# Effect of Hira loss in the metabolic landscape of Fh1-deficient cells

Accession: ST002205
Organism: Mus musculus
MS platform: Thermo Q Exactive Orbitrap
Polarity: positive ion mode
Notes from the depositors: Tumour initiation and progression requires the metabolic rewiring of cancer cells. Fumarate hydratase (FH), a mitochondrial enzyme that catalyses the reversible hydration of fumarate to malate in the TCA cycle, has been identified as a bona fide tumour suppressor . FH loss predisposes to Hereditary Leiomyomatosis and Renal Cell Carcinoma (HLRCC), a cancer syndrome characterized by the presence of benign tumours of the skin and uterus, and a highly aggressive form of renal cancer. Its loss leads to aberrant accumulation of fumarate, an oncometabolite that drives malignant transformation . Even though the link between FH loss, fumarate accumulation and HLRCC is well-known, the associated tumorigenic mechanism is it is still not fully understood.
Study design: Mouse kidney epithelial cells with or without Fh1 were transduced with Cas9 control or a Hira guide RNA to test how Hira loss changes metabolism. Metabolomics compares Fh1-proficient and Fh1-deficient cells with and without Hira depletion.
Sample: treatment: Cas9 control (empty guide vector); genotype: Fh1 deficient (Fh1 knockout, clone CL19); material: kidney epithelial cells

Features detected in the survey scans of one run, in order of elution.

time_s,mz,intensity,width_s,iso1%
18,90.091,1.7e6,14,-
25,88.076,1.7e6,45,-
35,212.112,2.3e5,15,-
36,98.984,3.9e5,32,-
37,79.021,2.2e6,9,-
37,90.091,1.6e6,16,-
43,79.021,2.0e6,6,-
44,212.109,4.4e5,65,-
48,656.251,7.2e5,58,-
48,461.138,3.3e5,62,-
50,79.021,1.9e6,7,-
52,90.091,1.7e6,14,-
52,88.076,1.6e6,24,-
55,212.112,2.5e5,11,-
56,405.199,5.0e5,66,-
56,339.620,2.6e5,64,-
57,98.984,4.4e5,40,-
59,423.182,2.3e6,62,-
59,79.021,2.1e6,16,-
59,447.159,2.7e5,53,-
63,291.101,4.0e5,11,21
64,424.185,4.0e5,55,-
64,425.177,2.5e5,33,-
68,90.091,1.6e6,12,6
69,235.080,4.2e5,60,-
71,212.106,1.2e6,68,-
71,315.158,1.1e6,49,-
71,486.280,2.0e5,11,-
72,212.081,5.2e5,13,-
72,212.112,2.7e5,8,-
72,280.121,2.1e5,6,-
73,387.289,5.4e5,5,-
73,422.184,5.2e5,5,-
73,505.221,3.9e5,4,-
73,438.178,3.8e5,7,-
73,396.168,3.8e5,9,-
73,506.205,3.5e5,5,-
73,336.147,2.5e5,8,-
73,240.142,2.2e5,6,-
75,838.557,2.0e6,6,50
75,492.323,1.9e6,7,33
75,385.273,1.5e6,6,-
75,884.542,1.4e6,6,61
75,339.289,1.4e6,6,-
75,520.355,1.3e6,5,-
75,627.534,1.3e6,7,40
75,878.572,1.2e6,6,56
75,814.556,1.2e6,7,61
75,810.527,1.1e6,6,55
75,836.543,1.1e6,6,61
75,840.571,9.8e5,6,-
75,887.561,9.7e5,5,-
75,886.555,8.4e5,5,-
75,577.518,7.7e5,5,39
75,311.257,7.5e5,5,-
75,860.540,6.8e5,5,-
75,625.518,5.5e5,6,-
75,603.534,4.7e5,5,-
75,475.297,4.5e5,7,-
76,788.543,2.0e6,6,53
76,658.540,1.8e6,6,36
76,876.556,1.2e6,7,59
76,660.555,1.2e6,6,-
76,700.572,1.1e6,12,-
76,880.586,1.0e6,7,46
76,610.540,1.0e6,6,42
76,644.560,1.0e6,6,-
76,760.512,1.0e6,15,44
76,734.496,9.6e5,6,-
76,87.398,9.0e5,3,-
76,646.575,8.8e5,6,-
76,536.503,8.3e5,8,56
76,656.524,8.2e5,5,-
76,684.555,7.0e5,6,-
76,852.557,6.9e5,8,-
76,882.601,6.6e5,5,44
76,81.169,6.5e5,10,-
76,662.571,6.4e5,5,-
76,638.571,5.9e5,5,-
76,686.571,5.5e5,5,-
76,784.511,4.9e5,6,-
76,629.549,4.9e5,6,-
76,612.556,4.6e5,5,-
76,636.555,4.5e5,5,-
76,582.508,4.2e5,5,-
76,584.524,3.7e5,7,-
76,87.509,3.4e5,16,-
77,774.543,1.7e6,10,49
77,776.555,1.5e6,10,42
77,738.505,1.4e6,10,51
77,680.479,1.3e6,7,47
77,538.519,1.2e6,7,47
77,860.616,1.1e6,10,-
77,856.581,9.9e5,9,47
77,854.570,9.3e5,7,52
77,820.582,8.2e5,10,72
77,618.399,7.5e5,6,-
77,464.373,7.3e5,6,-
77,663.452,6.6e5,7,-
77,785.509,6.3e5,8,-
77,719.466,5.5e5,13,128
77,631.413,5.1e5,10,-
77,460.293,4.6e5,6,-
77,84.060,3.2e5,7,-
78,422.326,1.9e6,13,42
78,816.588,1.4e6,9,51
78,97.819,1.3e6,12,-
78,778.573,1.2e6,14,-
78,794.567,1.2e6,12,-
78,84.619,1.2e6,8,-
78,765.560,1.1e6,13,-
78,830.570,1.1e6,9,59
78,786.525,9.9e5,14,50
78,862.630,9.4e5,16,-
78,653.426,7.4e5,10,110
78,738.541,7.3e5,10,-
78,675.438,7.3e5,13,110
78,89.618,6.9e5,6,-
78,113.132,6.8e5,12,-
78,743.540,6.6e5,14,-
78,261.148,6.2e5,6,-
78,697.452,5.9e5,12,100
78,868.640,5.8e5,17,-
78,726.505,5.4e5,9,-
78,71.084,5.1e5,12,-
78,741.980,5.0e5,8,-
78,609.399,4.5e5,8,-
78,859.602,3.9e5,7,-
78,449.337,3.8e5,12,-
78,570.457,3.7e5,7,-
79,716.522,2.1e6,15,50
79,754.572,1.5e6,13,-
79,167.034,1.1e6,13,-
79,702.540,1.1e6,14,32
79,634.451,9.0e5,8,-
79,121.028,8.5e5,10,-
79,590.425,8.3e5,10,-
79,494.347,8.0e5,14,-
79,71.085,6.6e5,10,-
79,782.602,6.2e5,17,48
79,425.362,5.7e5,9,-
79,81.281,5.2e5,8,-
79,793.555,5.0e5,15,-
79,825.618,4.8e5,16,-
79,556.442,4.5e5,5,-
79,688.491,4.4e5,8,-
79,763.492,4.4e5,8,104
79,87.062,4.3e5,10,-
79,89.729,3.0e5,8,-
79,614.483,2.1e5,7,-
79,746.514,2.0e5,8,-
80,798.596,1.7e6,17,63
80,502.374,1.6e6,9,31
80,740.557,1.6e6,14,-
80,546.399,1.1e6,10,44
80,690.506,1.0e6,15,33
80,89.842,9.9e5,15,-
80,84.283,9.7e5,15,-
80,89.953,5.5e5,8,-
80,512.416,4.6e5,12,-
80,86.727,4.1e5,7,-
80,189.891,3.9e5,12,-
80,631.914,3.6e5,9,-
80,85.174,3.4e5,12,-
80,454.373,2.1e5,8,-
80,79.616,2.0e5,13,-
82,702.506,2.1e6,14,61
82,821.621,2.1e6,15,81
82,764.558,2.1e6,15,-
82,815.633,1.9e6,17,-
82,755.540,1.9e6,14,-
82,742.536,1.9e6,13,-
82,84.396,1.8e6,15,-
82,458.347,1.8e6,10,29
82,81.170,1.5e6,13,-
82,714.542,1.4e6,15,55
82,741.525,1.4e6,15,-
82,183.136,9.6e5,15,-
82,86.951,8.8e5,16,-
82,741.479,8.5e5,10,-
82,87.175,8.4e5,16,-
82,822.598,8.1e5,16,39
82,752.520,8.1e5,10,57
82,189.640,7.9e5,16,-
82,78.174,7.7e5,6,-
82,858.598,7.0e5,16,-
82,688.526,6.9e5,18,41
82,700.526,6.6e5,20,-
82,90.066,6.3e5,17,-
82,674.510,6.0e5,10,51
82,78.503,6.0e5,8,-
82,842.625,5.7e5,16,-
82,196.648,5.7e5,12,-
82,84.060,5.6e5,12,-
82,78.279,5.6e5,13,-
82,184.067,5.5e5,16,-
82,84.731,5.3e5,5,-
82,840.609,5.3e5,10,-
82,861.617,5.1e5,10,-
82,88.064,5.0e5,10,-
82,88.288,4.8e5,5,-
82,82.955,4.7e5,6,-
82,806.601,4.6e5,17,-
82,183.387,4.6e5,9,-
82,775.638,4.4e5,12,-
82,714.506,4.3e5,14,-
82,92.732,4.1e5,10,-
82,468.389,4.1e5,10,-
82,87.286,3.9e5,6,-
82,79.952,2.4e5,6,-
82,90.177,2.3e5,8,-
82,149.017,2.3e5,5,-
82,78.391,2.2e5,7,-
83,81.505,2.0e6,16,-
83,84.620,1.9e6,15,-
83,800.615,1.7e6,15,44
83,796.582,1.6e6,15,64
83,81.392,1.3e6,6,-
83,650.395,1.2e6,10,55
83,692.521,1.1e6,10,51
83,87.510,1.1e6,17,-
83,359.164,1.1e6,9,-
83,414.321,1.0e6,14,-
83,728.557,9.6e5,18,50
83,190.144,9.3e5,17,-
83,676.491,8.8e5,9,41
83,694.421,8.6e5,12,-
83,394.352,7.8e5,15,-
83,795.571,7.6e5,13,-
83,79.840,7.1e5,15,-
83,125.000,7.0e5,18,-
83,824.613,6.5e5,15,-
83,799.638,6.4e5,12,-
83,755.576,6.1e5,14,-
83,779.576,5.9e5,13,-
83,438.379,5.8e5,7,-
83,87.623,5.2e5,16,-
83,82.731,4.9e5,6,-
83,424.363,4.4e5,10,-
83,81.618,4.4e5,13,-
83,85.398,4.2e5,13,-
83,376.190,4.2e5,16,-
83,182.633,3.8e5,7,-
83,324.217,3.1e5,9,-
84,689.558,2.0e6,14,-
84,562.343,9.5e5,14,-
84,380.337,8.2e5,13,-
84,219.174,7.9e5,13,-
84,741.562,6.6e5,21,-
84,190.395,5.2e5,9,-
84,82.951,4.8e5,10,-
84,231.159,4.6e5,8,-
84,863.633,4.6e5,12,-
84,84.731,4.5e5,9,-
84,89.953,4.4e5,5,-
84,731.606,3.7e5,7,-
84,205.086,3.7e5,10,-
84,440.358,3.3e5,8,-
85,675.542,2.3e6,14,36
85,184.073,2.2e6,28,-
85,436.399,2.0e6,15,24
85,606.370,1.7e6,7,47
85,267.122,1.2e6,12,-
85,672.408,1.0e6,12,85
85,716.434,6.1e5,5,96
85,482.405,6.0e5,12,-
85,422.383,6.0e5,10,-
85,428.300,5.5e5,9,-
85,824.650,4.1e5,10,-
85,363.310,3.9e5,9,-
85,78.285,2.5e5,9,-
85,396.332,2.1e5,7,-
86,692.557,2.3e6,17,44
86,285.133,1.9e6,12,-
86,628.382,1.3e6,12,60
86,518.317,1.1e6,7,-
86,798.632,1.1e6,30,-
86,733.588,8.9e5,12,-
86,811.665,7.9e5,24,49
86,417.357,7.6e5,12,-
86,440.281,7.1e5,12,-
86,774.632,6.6e5,15,-
86,413.323,6.6e5,15,-
86,98.984,6.1e5,10,-
86,323.185,6.0e5,9,-
86,421.259,5.2e5,7,-
86,518.259,4.5e5,9,-
86,277.180,3.9e5,8,-
87,409.371,1.5e6,16,-
87,584.356,1.3e6,10,47
87,736.431,9.6e5,9,-
87,540.330,9.6e5,10,57
87,721.590,8.0e5,20,-
87,427.389,6.1e5,9,-
87,780.458,6.1e5,7,-
87,209.153,5.9e5,8,-
87,399.248,5.4e5,8,-
87,370.331,4.7e5,8,-
87,664.528,4.5e5,3,-
87,729.590,4.0e5,7,-
87,749.582,3.8e5,15,-
87,652.410,3.4e5,7,-
88,648.379,1.6e6,9,36
88,406.352,1.4e6,15,32
88,692.405,1.3e6,9,35
88,288.253,8.9e5,10,-
88,562.845,6.8e5,10,-
88,235.154,6.3e5,8,-
88,243.183,6.1e5,10,-
88,608.385,6.0e5,9,-
88,496.304,5.3e5,10,-
88,140.011,5.2e5,12,-
88,395.242,4.9e5,8,-
88,550.386,4.7e5,8,-
88,802.627,4.2e5,17,-
88,474.291,3.9e5,8,-
88,377.233,3.8e5,7,-
88,550.350,3.6e5,8,-
90,732.584,2.1e6,6,-
90,604.353,1.9e6,9,36
90,358.222,1.4e6,12,-
90,239.128,1.4e6,9,-
90,163.075,1.4e6,8,-
90,228.196,1.2e6,13,-
90,431.094,1.1e6,13,35
90,480.344,1.0e6,9,-
90,155.047,9.9e5,6,-
90,438.297,8.6e5,9,-
90,224.185,7.8e5,6,-
90,158.154,6.4e5,8,-
90,482.324,6.0e5,8,-
90,564.359,5.7e5,7,-
90,506.360,4.9e5,5,-
90,413.266,3.5e5,23,-
90,344.316,3.1e5,8,-
91,476.306,1.2e6,7,-
91,508.376,9.5e5,9,-
91,520.333,9.1e5,8,-
91,329.153,8.7e5,18,-
91,466.329,5.0e5,6,-
91,82.053,4.5e5,16,-
91,370.295,4.4e5,12,-
91,510.355,4.2e5,6,-
91,426.357,2.9e5,6,-
92,516.301,2.3e6,7,23
92,482.360,2.0e6,8,31
92,244.190,2.0e6,5,-
92,472.275,1.9e6,7,23
92,192.138,1.7e6,8,-
92,226.180,1.5e6,5,-
92,432.280,1.4e6,6,-
92,163.133,1.3e6,10,-
92,399.358,1.0e6,8,-
92,400.342,6.7e5,8,-
92,171.102,6.5e5,6,-
92,401.247,6.0e5,13,-
92,398.326,5.5e5,5,-
92,785.650,5.0e5,15,-
92,286.201,3.0e5,17,-
93,388.253,2.0e6,6,-
93,272.258,1.9e6,6,-
93,179.128,1.6e6,3,-
93,428.249,1.3e6,5,-
93,258.279,9.3e5,7,-
93,468.308,9.1e5,7,-
93,230.248,7.9e5,5,-
93,153.091,7.5e5,6,-
93,345.184,5.9e5,18,-
93,217.107,4.8e5,8,-
93,316.177,4.7e5,17,-
93,285.180,4.6e5,12,-
93,334.294,4.3e5,7,-
93,231.123,3.5e5,10,-
94,165.113,1.5e6,6,-
94,384.221,1.3e6,7,-
94,146.117,1.3e6,7,-
94,313.175,9.0e5,9,-
94,180.102,8.3e5,9,-
94,288.144,7.7e5,5,-
94,183.101,7.4e5,5,-
94,188.128,5.7e5,7,-
94,172.133,4.6e5,5,-
94,198.113,4.2e5,13,-
94,167.101,4.2e5,16,-
94,213.112,3.9e5,10,-
94,167.107,3.4e5,10,-
94,126.055,3.4e5,17,-
94,156.138,3.0e5,8,-
95,422.184,2.2e6,7,-
95,505.221,2.2e6,5,-
95,228.123,1.8e6,5,-
95,380.173,1.3e6,5,-
95,438.178,1.2e6,5,-
95,396.168,1.1e6,6,-
95,233.149,1.0e6,3,-
95,164.054,9.9e5,5,-
95,225.134,9.2e5,6,-
95,578.273,8.8e5,16,-
95,145.032,8.2e5,3,-
95,410.183,7.7e5,5,-
